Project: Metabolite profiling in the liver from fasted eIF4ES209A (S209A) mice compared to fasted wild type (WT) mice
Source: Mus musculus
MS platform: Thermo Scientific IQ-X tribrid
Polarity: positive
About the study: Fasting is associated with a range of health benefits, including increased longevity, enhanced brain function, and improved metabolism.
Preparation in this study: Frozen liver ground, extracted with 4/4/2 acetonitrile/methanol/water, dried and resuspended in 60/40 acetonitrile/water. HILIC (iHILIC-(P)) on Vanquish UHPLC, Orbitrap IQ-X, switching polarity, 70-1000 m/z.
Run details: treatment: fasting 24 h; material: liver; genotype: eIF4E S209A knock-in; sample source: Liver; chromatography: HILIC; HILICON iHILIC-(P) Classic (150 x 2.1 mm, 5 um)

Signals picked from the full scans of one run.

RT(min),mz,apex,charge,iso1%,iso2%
13.71,450.805,6.9e4,-,-,-
13.71,648.655,6.4e4,-,-,-
13.71,144.934,6.2e4,-,-,-
13.71,610.699,5.8e4,-,-,-
13.71,628.736,5.5e4,-,-,-
13.71,528.779,4.7e4,-,-,-
13.71,430.796,4.6e4,-,-,-
13.71,688.674,3.8e4,-,-,-
13.71,710.655,3.8e4,-,-,-
13.71,220.864,3.6e4,-,-,-
13.74,290.885,3.1e5,-,-,-
13.74,372.831,2.3e5,-,-,-
13.74,240.887,1.8e5,-,-,-
13.74,494.769,1.1e5,-,-,-
13.74,412.823,9.4e4,-,-,-
13.74,350.849,8.4e4,-,-,-
13.74,488.761,7.1e4,-,-,-
13.74,550.735,7.1e4,-,-,-
13.74,512.741,5.7e4,-,-,-
13.74,344.841,4.7e4,-,-,-
13.74,472.787,4.1e4,-,-,-
13.74,616.708,3.8e4,-,-,-
13.76,168.946,2.7e5,-,-,-
13.76,224.913,1.5e5,-,-,-
13.76,234.918,1.4e5,-,-,-
13.76,356.857,8.2e4,-,-,-
13.76,274.911,4.9e4,-,-,-
13.76,534.761,3.8e4,-,-,-
13.81,144.936,4.6e4,-,-,-
13.89,171.113,5.7e5,-,-,-
13.97,120.102,5.4e5,-,-,-
13.97,115.087,4.2e4,-,-,-
14.00,250.119,1.7e5,-,-,-
14.00,156.077,8.6e4,-,-,-
14.00,92.037,4.1e4,-,-,-
14.00,277.095,3.9e4,-,-,-
14.00,312.193,3.7e4,-,-,-
14.05,128.071,2.1e5,1,7,-
14.05,146.081,1.6e5,-,-,-
14.05,230.140,1.4e5,-,-,-
14.05,125.071,1.4e5,-,-,-
14.05,102.091,9.4e4,-,-,-
14.05,279.094,7.2e4,-,-,-
14.05,200.184,5.1e4,-,-,-
14.08,95.060,4.9e5,-,-,-
14.08,124.059,1.2e5,-,-,-
14.08,101.071,1.2e5,-,-,-
14.08,147.113,5.5e4,-,-,-
14.08,160.181,5.0e4,-,-,-
14.08,117.102,4.6e4,-,-,-
14.08,308.186,4.5e4,-,-,-
14.10,185.627,6.9e4,-,-,-
14.13,903.857,5.3e4,-,-,-
14.13,129.139,3.6e4,-,-,-
14.16,89.107,1.6e5,-,-,-
14.16,84.081,1.1e5,-,-,-
14.16,72.081,1.1e5,-,-,-
14.16,187.127,9.2e4,-,-,-
14.16,97.040,7.2e4,-,-,-
14.16,117.066,5.0e4,-,-,-
14.16,145.986,4.1e4,-,-,-
14.18,124.087,4.4e5,-,-,-
14.18,81.045,1.1e5,-,-,-
14.18,160.097,1.0e5,-,-,-
14.18,86.096,4.7e4,-,-,-
14.18,115.123,4.2e4,-,-,-
14.24,118.086,2.7e5,-,-,-
14.24,208.170,2.2e5,-,-,-
14.24,162.113,7.5e4,-,-,-
14.24,137.065,7.1e4,-,-,-
14.24,110.071,4.5e4,-,-,-
14.24,204.123,4.2e4,-,-,-
14.24,904.011,3.7e4,-,-,-
14.26,174.128,4.3e4,-,-,-
14.26,180.904,3.7e4,-,-,-
14.29,228.232,6.2e4,-,-,-
14.29,348.071,5.5e4,-,-,-
14.31,162.076,9.3e4,-,-,-
14.31,218.139,4.0e4,-,-,-
14.34,268.104,4.7e5,-,-,-
14.34,146.980,4.3e5,-,-,-
14.34,114.066,2.2e5,-,-,-
14.34,147.077,1.6e5,-,-,-
14.34,121.966,1.2e5,-,-,-
14.34,421.174,1.0e5,1,18,-
14.34,166.098,6.2e4,-,-,-
14.34,103.956,5.3e4,-,-,-
14.34,198.209,4.7e4,-,-,-
14.34,257.933,4.7e4,-,-,-
14.37,146.165,3.2e5,-,-,-
14.37,939.971,3.6e4,-,-,-
14.42,207.124,1.7e5,-,-,-
14.42,233.915,6.3e4,-,-,-
14.47,112.087,3.8e5,-,-,-
14.47,308.092,1.1e5,-,-,-
14.47,226.144,1.0e5,-,-,-
14.47,130.050,8.0e4,-,-,-
14.47,98.071,7.1e4,-,-,-
14.47,123.964,5.8e4,-,-,-
14.47,85.076,3.9e4,-,-,-
